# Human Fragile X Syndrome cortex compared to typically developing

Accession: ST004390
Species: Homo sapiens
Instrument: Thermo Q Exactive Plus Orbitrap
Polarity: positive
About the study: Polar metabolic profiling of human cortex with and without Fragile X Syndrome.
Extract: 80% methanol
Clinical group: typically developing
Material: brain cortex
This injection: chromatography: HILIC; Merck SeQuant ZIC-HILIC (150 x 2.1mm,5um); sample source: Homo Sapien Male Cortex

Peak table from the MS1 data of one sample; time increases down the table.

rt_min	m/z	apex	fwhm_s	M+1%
3.86	241.093	1.5e5	23	-
3.86	294.145	1.2e5	60	-
3.86	198.185	4.9e4	33	-
3.86	383.228	3.6e4	10	-
3.86	101.116	3.3e4	10	-
3.88	312.130	3.7e5	28	-
3.88	160.097	1.0e5	39	-
3.88	146.060	9.8e4	29	-
3.88	423.260	6.6e4	75	-
3.88	118.091	5.3e4	19	-
3.88	166.098	5.0e4	23	-
3.88	339.264	4.2e4	45	-
3.88	100.040	4.1e4	7	-
3.90	150.055	4.1e5	23	-
3.90	72.081	4.1e5	71	-
3.90	168.066	3.6e5	25	-
3.90	180.088	2.2e5	30	-
3.90	124.039	1.6e5	35	-
3.90	278.038	1.6e5	28	-
3.90	342.170	1.5e5	32	-
3.90	191.085	5.7e4	10	-
3.90	122.060	4.0e4	28	-
3.90	170.060	3.8e4	22	-
3.93	227.102	1.3e5	57	-
3.93	212.103	1.3e5	20	-
3.93	279.134	7.6e4	67	-
3.95	289.139	1.3e5	33	-
3.95	261.121	9.4e4	55	-
3.95	202.053	6.8e4	41	-
3.95	313.133	4.6e4	19	-
3.98	235.080	1.2e5	23	-
3.98	212.085	8.8e4	73	-
3.98	118.123	8.4e4	78	-
3.98	276.084	6.7e4	17	-
3.98	297.242	5.2e4	55	-
3.98	290.269	4.9e4	16	-
3.98	144.081	4.7e4	17	-
3.98	167.082	4.6e4	38	-
3.98	134.118	4.0e4	10	-
4.00	211.105	2.0e5	68	-
4.00	264.143	7.2e4	64	-
4.00	187.144	4.0e4	23	-
4.00	314.269	3.8e4	23	-
4.00	149.020	3.5e4	13	-
4.03	113.035	3.6e5	17	-
4.03	208.133	4.9e4	12	-
4.03	252.048	4.6e4	20	-
4.03	160.076	4.2e4	15	-
4.03	173.129	4.1e4	14	-
4.03	245.149	3.8e4	25	-
4.03	313.085	3.6e4	13	-
4.03	155.107	3.5e4	12	-
4.05	103.956	5.5e5	7	-
4.05	254.102	3.4e5	32	-
4.05	136.076	1.4e5	38	-
4.05	208.097	1.2e5	36	-
4.05	323.106	8.7e4	68	-
4.05	304.129	8.7e4	33	-
4.05	520.313	7.9e4	78	-
4.05	206.081	7.6e4	16	-
4.05	222.116	7.1e4	32	-
4.05	156.998	7.0e4	20	-
4.05	236.073	6.8e4	23	-
4.05	439.193	6.0e4	19	-
4.05	272.185	3.9e4	15	-
4.05	223.096	3.8e4	13	-
4.07	242.113	2.0e5	29	-
4.07	277.199	9.7e4	138	-
4.07	919.992	6.2e4	23	-
4.07	233.087	5.4e4	14	-
4.10	114.092	6.4e5	16	-
4.10	276.180	2.3e5	48	-
4.10	280.129	7.6e4	49	-
4.10	246.133	7.5e4	49	-
4.10	196.133	7.2e4	51	-
4.10	663.452	4.2e4	10	-
4.12	212.087	8.6e4	42	-
4.12	215.094	6.5e4	52	-
4.12	354.140	3.3e4	13	-
4.15	286.139	1.2e5	36	-
4.15	178.116	6.5e4	17	-
4.15	253.216	5.2e4	83	-
4.17	160.043	6.1e5	54	8
4.17	128.071	2.5e5	68	-
4.17	296.135	1.4e5	17	-
4.17	233.067	5.6e4	7	-
4.19	114.128	6.1e5	6	-
4.19	119.090	4.4e5	164	-
4.19	90.092	4.3e5	6	-
4.19	273.059	4.1e5	19	13
4.19	97.076	3.9e5	29	-
4.19	183.186	3.9e5	6	-
4.19	115.087	3.6e5	6	-
4.19	125.071	3.4e5	33	-
4.19	105.954	3.4e5	12	-
4.19	112.087	3.2e5	6	-
4.19	200.143	2.9e5	6	-
4.19	99.092	2.8e5	7	-
4.19	73.077	2.8e5	7	-
4.19	224.914	2.7e5	9	-
4.19	226.913	2.5e5	9	-
4.19	289.033	2.3e5	17	-
4.19	85.077	2.2e5	7	-
4.19	191.085	1.9e5	9	-
4.19	198.128	1.8e5	7	-
4.19	187.108	1.8e5	36	-
4.19	129.139	1.8e5	6	-
4.19	169.097	1.7e5	25	-
4.19	409.271	1.5e5	17	-
4.19	182.190	1.5e5	4	-
4.19	153.139	1.4e5	10	-
4.19	124.076	1.4e5	59	-
4.19	213.138	1.4e5	12	-
4.19	122.097	1.4e5	7	-
4.19	108.081	1.0e5	10	-
4.19	179.119	6.4e4	22	-
4.19	76.076	5.8e4	14	-
4.19	141.102	5.5e4	16	-
4.19	108.045	5.4e4	16	-
4.19	122.071	5.3e4	55	-
4.19	166.123	5.2e4	13	-
4.19	135.025	4.8e4	22	-
4.19	128.082	4.7e4	13	-
4.19	152.107	4.6e4	16	-
4.19	129.066	3.9e4	12	-
4.22	119.086	4.5e5	14	-
4.22	70.066	1.9e5	88	-
4.22	114.037	1.7e5	49	-
4.22	241.116	1.7e5	35	-
4.22	289.121	1.6e5	52	-
4.22	231.084	1.2e5	26	-
4.22	197.128	6.2e4	33	-
4.22	138.043	5.9e4	20	-
4.22	355.051	5.8e4	13	-
4.22	147.076	5.4e4	87	-
4.22	174.022	4.1e4	19	-
4.22	205.064	3.7e4	17	-
4.24	119.049	1.3e5	59	-
4.24	214.144	8.7e4	42	-
4.24	240.086	8.6e4	26	-
4.24	262.118	6.0e4	14	-
4.24	278.247	4.8e4	14	-
4.27	258.110	1.4e5	26	-
4.27	295.069	7.4e4	28	-
4.29	176.038	6.4e5	27	8
4.29	229.064	5.2e5	30	-
4.29	89.079	1.9e5	185	-
4.29	220.107	1.4e5	39	-
4.29	214.099	1.3e5	64	-
4.29	257.099	1.1e5	23	-
4.29	417.376	9.1e4	30	-
4.29	178.114	8.5e4	42	-
4.29	242.150	8.0e4	33	-
4.29	305.124	8.0e4	35	-
4.29	159.149	7.9e4	85	-
4.29	118.082	6.2e4	71	-
4.29	324.217	5.0e4	73	-
4.29	245.118	4.9e4	20	-
4.31	178.053	5.6e5	46	-
4.31	212.103	1.7e5	33	-
4.31	88.040	1.5e5	16	-
4.31	163.054	6.2e4	51	-
4.31	343.295	4.1e4	22	-
4.34	86.061	6.3e5	84	-
4.34	247.111	2.8e5	27	-
4.34	282.142	1.8e5	29	-
4.34	81.045	1.4e5	115	-
4.34	220.128	1.3e5	29	-
4.34	364.136	1.3e5	13	-
4.34	311.179	9.5e4	56	-
4.34	316.186	6.6e4	49	-
4.34	102.038	5.8e4	25	-
4.34	82.066	5.4e4	71	-
4.34	314.269	4.3e4	10	-
4.34	97.992	3.6e4	9	-
4.36	223.107	1.5e5	19	-
4.36	220.109	1.3e5	26	-
4.36	324.091	9.5e4	45	-
4.36	100.022	9.3e4	25	-
4.36	201.123	6.7e4	43	-
4.36	192.052	6.3e4	22	-
4.36	230.067	5.7e4	25	-
4.36	195.113	5.6e4	27	-
4.36	369.149	4.6e4	19	-
4.36	89.021	4.3e4	14	-
4.36	206.067	4.1e4	22	-
4.36	663.452	3.4e4	13	-
4.39	246.114	1.6e5	43	-
4.39	150.027	1.4e5	158	-
4.39	220.137	1.2e5	32	-
4.39	302.150	1.2e5	29	-
4.39	200.092	9.2e4	45	-
4.39	179.119	6.0e4	23	-
4.39	185.100	4.7e4	17	-
4.39	272.185	4.7e4	10	-
4.41	102.128	1.4e5	212	-
4.41	243.134	1.1e5	25	-
4.41	287.117	9.8e4	19	-
4.41	99.056	8.0e4	32	-
4.41	220.132	7.2e4	38	-
